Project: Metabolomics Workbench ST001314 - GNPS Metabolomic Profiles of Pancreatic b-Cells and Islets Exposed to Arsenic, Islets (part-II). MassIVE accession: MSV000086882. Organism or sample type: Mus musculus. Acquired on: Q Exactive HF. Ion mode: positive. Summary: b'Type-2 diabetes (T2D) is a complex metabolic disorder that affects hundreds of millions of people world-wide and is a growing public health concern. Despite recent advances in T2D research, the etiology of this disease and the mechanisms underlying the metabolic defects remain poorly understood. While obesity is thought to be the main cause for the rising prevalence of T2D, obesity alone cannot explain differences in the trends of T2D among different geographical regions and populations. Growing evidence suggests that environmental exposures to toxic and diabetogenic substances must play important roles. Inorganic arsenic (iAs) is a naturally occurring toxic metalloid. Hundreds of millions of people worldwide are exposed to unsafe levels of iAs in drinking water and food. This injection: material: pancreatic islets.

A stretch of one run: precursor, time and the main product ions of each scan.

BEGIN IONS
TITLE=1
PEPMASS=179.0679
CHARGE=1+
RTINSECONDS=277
56.942 3
72.937 7
74.952 5
84.960 15
88.952 4
88.968 4
90.948 18
102.969 4
103.938 6
104.963 18
108.957 4
118.943 12
119.018 10
121.949 4
122.974 10
124.974 3
132.954 14
136.953 13
146.970 3
146.993 5
147.020 6
147.964 7
148.964 4
150.968 13
159.014 7
164.947 5
165.975 5
179.065 100
END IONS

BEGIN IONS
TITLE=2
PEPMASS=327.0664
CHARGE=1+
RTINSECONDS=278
98.984 23
174.993 7
194.997 4
213.008 100
214.012 4
223.005 2
227.022 2
250.998 1
327.066 80
END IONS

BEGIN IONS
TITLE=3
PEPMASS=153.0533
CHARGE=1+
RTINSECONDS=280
71.952 9
72.937 3
80.993 2
84.960 27
85.963 20
86.954 7
86.964 2
88.952 2
90.903 8
90.947 6
95.008 4
99.003 11
102.947 3
102.970 6
103.974 4
104.963 6
106.943 5
108.959 6
111.024 4
113.019 100
120.980 2
121.986 2
122.930 4
122.974 3
123.003 8
127.034 4
140.940 9
141.013 52
END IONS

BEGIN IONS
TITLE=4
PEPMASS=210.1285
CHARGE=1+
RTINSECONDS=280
84.959 4
90.947 3
122.091 3
123.946 2
127.956 3
132.958 3
136.106 2
145.967 8
147.099 3
148.106 7
149.079 11
149.111 3
149.962 4
150.085 44
150.968 5
151.039 7
151.091 21
163.117 4
163.978 7
164.123 4
167.971 2
174.085 3
177.966 4
177.995 3
181.987 2
191.089 26
192.096 100
193.101 44
END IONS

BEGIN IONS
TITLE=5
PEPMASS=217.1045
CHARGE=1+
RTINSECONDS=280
56.965 1
84.959 3
111.084 1
129.070 2
141.021 2
144.998 2
154.996 3
155.070 1
157.018 1
159.032 2
160.916 1
170.990 2
173.007 6
174.932 1
183.911 1
185.009 15
186.968 3
187.018 2
188.922 1
189.001 7
199.023 3
202.964 5
203.018 44
204.018 2
217.105 100
END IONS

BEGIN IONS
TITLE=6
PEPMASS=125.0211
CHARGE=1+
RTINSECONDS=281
70.068 2
78.997 5
88.953 14
92.950 3
93.012 13
97.007 18
97.064 5
111.023 100
114.024 3
END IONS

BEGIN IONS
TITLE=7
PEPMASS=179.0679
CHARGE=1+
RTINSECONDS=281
56.942 5
72.938 12
74.952 7
84.960 24
88.952 4
90.948 23
103.939 10
104.963 29
118.943 19
119.000 4
119.018 14
121.950 6
122.973 11
124.974 4
132.958 17
132.998 5
136.953 19
137.029 4
146.994 7
147.022 9
147.965 9
150.968 19
151.008 5
159.013 10
164.948 7
165.005 7
165.976 6
179.065 100
END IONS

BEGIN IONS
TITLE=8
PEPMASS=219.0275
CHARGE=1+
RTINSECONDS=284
84.960 5
84.996 2
103.007 3
147.033 9
154.940 3
156.991 4
165.044 5
169.018 2
172.951 9
172.987 4
173.049 3
175.001 16
176.980 2
182.902 2
186.965 3
186.995 12
187.030 6
190.957 3
190.994 17
191.058 26
191.095 2
200.926 2
203.144 4
204.966 3
205.011 100
206.981 4
209.070 4
219.024 6
END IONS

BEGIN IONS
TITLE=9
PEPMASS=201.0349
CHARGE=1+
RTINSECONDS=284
80.945 4
84.960 6
93.936 5
106.944 18
108.959 27
114.055 8
116.966 9
124.971 5
130.982 8
132.903 6
136.933 3
136.955 5
144.013 34
144.997 36
145.049 3
154.941 4
154.965 33
156.998 5
159.013 79
169.015 5
172.948 10
172.980 4
182.903 5
186.933 4
186.966 13
187.020 100
188.023 3
190.962 4
END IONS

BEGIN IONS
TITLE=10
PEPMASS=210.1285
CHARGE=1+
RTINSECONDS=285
84.960 8
90.948 4
104.964 3
105.935 3
132.959 5
145.967 11
147.100 3
148.106 5
149.079 10
149.112 3
149.962 6
150.085 43
150.969 9
151.039 10
151.091 19
159.982 3
163.117 4
163.975 10
164.123 4
164.948 4
167.973 3
177.966 5
179.067 3
181.988 3
191.089 23
192.096 100
193.102 46
195.974 3
END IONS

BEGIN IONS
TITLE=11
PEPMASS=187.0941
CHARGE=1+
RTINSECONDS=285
80.945 24
88.022 6
98.956 9
106.944 5
108.960 8
109.065 3
112.971 2
113.019 7
116.966 29
122.929 3
123.003 3
126.950 2
128.966 2
130.981 17
131.953 15
131.977 2
140.940 6
141.014 18
144.013 5
144.961 9
144.997 37
146.975 6
154.985 14
159.013 5
159.985 18
172.992 100
173.994 6
187.093 88
END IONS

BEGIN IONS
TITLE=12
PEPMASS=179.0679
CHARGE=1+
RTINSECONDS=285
56.942 5
72.937 11
74.952 7
84.959 20
86.955 6
88.952 4
90.948 22
102.971 4
103.939 7
104.963 25
108.958 5
118.943 15
119.017 11
121.950 5
122.974 13
124.973 4
132.958 17
136.953 18
146.994 7
147.024 9
147.966 7
148.964 4
150.967 18
151.009 4
159.013 10
164.949 5
165.005 5
179.065 100
END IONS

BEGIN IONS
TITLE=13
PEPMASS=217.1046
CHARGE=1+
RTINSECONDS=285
80.947 2
84.959 4
85.080 1
99.043 1
101.015 1
129.069 2
139.006 2
144.997 2
154.995 2
157.018 5
158.990 2
160.068 2
160.915 2
170.989 3
173.006 6
173.139 1
175.028 5
183.911 2
185.007 13
186.008 1
186.968 3
187.018 2
189.000 10
199.022 3
202.964 7
203.017 49
217.104 100
END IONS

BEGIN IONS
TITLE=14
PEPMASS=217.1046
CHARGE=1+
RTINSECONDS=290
80.947 2
84.959 6
111.045 2
129.070 2
130.031 2
141.023 2
144.997 2
154.994 3
155.070 2
159.064 2
160.067 2
160.916 3
170.989 3
173.007 9
174.932 2
175.028 2
175.980 2
183.912 3
185.007 18
186.970 4
187.019 2
189.000 11
198.986 2
199.021 5
202.963 8
203.016 49
204.015 2
217.104 100
END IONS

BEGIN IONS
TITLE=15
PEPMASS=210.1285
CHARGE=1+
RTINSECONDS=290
84.960 13
90.948 6
104.964 5
105.935 4
122.091 4
127.957 7
132.959 7
145.967 21
148.106 7
149.079 13
149.962 10
150.085 40
150.940 4
150.969 12
151.040 17
151.091 20
163.117 4
163.947 4
163.977 22
164.122 5
164.947 4
167.971 5
177.967 10
177.997 5
179.069 7
191.089 20
192.096 100
193.101 45
END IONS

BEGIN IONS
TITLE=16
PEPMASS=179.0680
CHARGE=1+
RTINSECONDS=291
56.942 6
72.937 11
74.953 10
84.960 28
86.954 7
88.952 5
90.948 25
102.969 7
103.939 9
104.963 30
108.958 5
118.943 24
119.018 22
121.949 6
122.973 13
132.958 19
132.970 9
132.999 6
136.954 18
146.971 6
146.994 10
147.021 9
147.965 9
150.968 26
151.009 5
159.013 12
164.948 6
179.064 100
END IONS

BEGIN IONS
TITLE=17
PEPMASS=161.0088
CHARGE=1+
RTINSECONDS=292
80.945 9
84.959 12
88.021 12
92.950 13
96.938 46
98.958 10
103.939 11
114.948 30
115.015 49
116.965 25
118.963 8
119.031 8
121.950 10
127.035 21
129.031 42
130.981 13
131.953 7
132.957 47
132.980 18
133.025 12
133.065 10
144.999 12
146.973 29
146.994 95
147.023 17
156.997 7
159.013 100
161.010 53
END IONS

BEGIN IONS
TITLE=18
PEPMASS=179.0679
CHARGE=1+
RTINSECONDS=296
72.937 16
74.953 10
84.960 26
86.955 8
88.952 8
90.948 28
102.970 8
103.940 10
104.963 30
116.962 6
116.977 6
118.943 20
119.019 20
121.950 7
122.974 13
132.959 25
136.953 22
146.972 6
146.995 12
147.021 10
147.966 13
150.967 23
151.009 6
159.013 13
160.965 6
164.950 9
165.007 8
179.066 100
END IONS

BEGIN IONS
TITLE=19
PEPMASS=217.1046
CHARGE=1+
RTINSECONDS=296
80.948 3
84.960 5
111.044 1
144.997 3
154.994 2
155.069 2
157.083 6
158.989 2
160.917 2
170.988 2
173.005 7
173.080 2
185.007 17
186.969 4
187.020 3
189.001 12
199.022 3
202.964 8
203.017 46
204.018 2
217.104 100
END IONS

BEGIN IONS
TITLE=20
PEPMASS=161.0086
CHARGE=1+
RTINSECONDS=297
80.945 10
84.960 9
88.021 13
92.950 10
96.937 41
98.959 11
103.940 9
113.019 7
114.948 29
115.014 51
116.965 22
118.962 9
119.031 10
121.950 11
127.035 20
129.030 41
130.982 13
131.953 8
132.957 42
132.980 17
133.025 9
133.064 11
144.998 10
146.973 25
146.994 82
147.022 15
159.013 100
161.010 50
END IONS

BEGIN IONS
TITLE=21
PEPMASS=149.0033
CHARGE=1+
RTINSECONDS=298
84.960 100
END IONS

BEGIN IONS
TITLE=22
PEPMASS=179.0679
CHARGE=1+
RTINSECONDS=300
72.937 12
74.952 8
84.960 25
86.955 7
88.952 5
90.948 23
103.939 6
104.963 24
116.976 6
118.942 17
119.019 18
121.950 6
122.974 11
132.958 18
132.999 6
136.953 17
146.970 5
146.995 8
147.019 11
147.965 7
150.967 20
151.009 6
159.013 10
160.963 5
164.948 8
165.007 5
165.976 6
179.065 100
END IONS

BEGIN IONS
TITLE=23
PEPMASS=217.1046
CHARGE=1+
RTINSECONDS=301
84.959 5
129.071 1
144.996 2
154.994 3
155.070 2
159.033 2
160.918 2
170.990 3
173.006 8
173.080 2
174.931 2
185.006 18
186.968 3
187.020 2
188.920 2
189.001 10
198.985 2
199.023 4
202.964 9
203.017 52
204.017 2
210.262 1
217.104 100
END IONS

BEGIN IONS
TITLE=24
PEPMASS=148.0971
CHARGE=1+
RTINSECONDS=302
84.960 100
88.076 3
97.007 2
102.970 18
106.992 2
111.023 6
116.986 1
120.981 5
121.029 2
125.003 5
139.019 2
148.097 2
END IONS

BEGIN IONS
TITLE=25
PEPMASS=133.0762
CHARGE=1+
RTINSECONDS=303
56.942 17
68.982 4
72.937 13
74.952 9
86.862 2
86.953 4
86.993 8
88.076 3
88.932 4
88.968 5
90.948 23
102.947 8
104.963 28
105.003 6
108.958 3
118.943 9
119.018 8
122.974 6
123.013 2
133.076 100
END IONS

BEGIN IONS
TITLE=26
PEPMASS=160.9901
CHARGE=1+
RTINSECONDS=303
80.945 12
84.959 10
88.022 12
92.950 12
96.938 47
98.959 12
103.938 8
114.948 30
115.014 57
116.052 8
116.966 29
118.962 8
119.030 9
127.035 24
128.965 7
129.031 45
130.981 18
131.952 8
132.957 50
132.981 15
133.026 12
133.065 12
144.998 13
146.973 33
146.993 92
147.022 21
156.998 7
159.014 100
END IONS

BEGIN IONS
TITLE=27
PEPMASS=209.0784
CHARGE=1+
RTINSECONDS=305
84.960 100
90.947 2
98.986 10
101.987 3
102.970 15
116.998 7
119.996 2
120.981 3
121.064 2
131.002 2
144.994 23
145.966 7
149.012 7
149.960 3
150.085 2
151.039 2
162.956 3
163.003 48
163.030 2
163.977 5
177.008 6
177.963 3
177.995 3
181.009 6
191.028 2
191.089 3
192.096 10
209.079 59
END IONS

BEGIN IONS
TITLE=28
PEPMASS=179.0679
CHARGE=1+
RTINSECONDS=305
56.942 5
72.937 13
74.952 10
84.960 31
86.955 8
88.952 6
90.948 28
103.939 8
104.963 32
116.976 6
118.943 20
119.018 19
119.086 5
121.950 6
122.973 11
132.959 21
132.996 5
136.953 20
137.029 6
146.994 8
147.020 11
147.966 12
150.968 21
151.009 6
159.013 11
164.948 7
165.005 9
179.064 100
END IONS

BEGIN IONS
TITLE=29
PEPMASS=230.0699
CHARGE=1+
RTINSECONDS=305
84.960 36
102.970 4
144.997 3
170.048 6
184.971 4
185.010 2
188.060 10
188.923 2
198.043 18
198.986 13
199.022 3
203.018 4
206.070 4
216.054 100
216.103 3
217.034 4
END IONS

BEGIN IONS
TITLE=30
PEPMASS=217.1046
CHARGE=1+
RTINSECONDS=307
80.948 2
84.959 5
129.069 2
144.080 2
144.997 2
154.995 3
157.018 1
158.990 2
160.917 3
170.989 3
173.005 8
173.080 2
174.988 2
183.913 2
185.007 18
186.969 4
187.019 4
189.002 13
189.039 3
199.022 4
202.964 10
203.016 59
204.018 3
217.104 100
END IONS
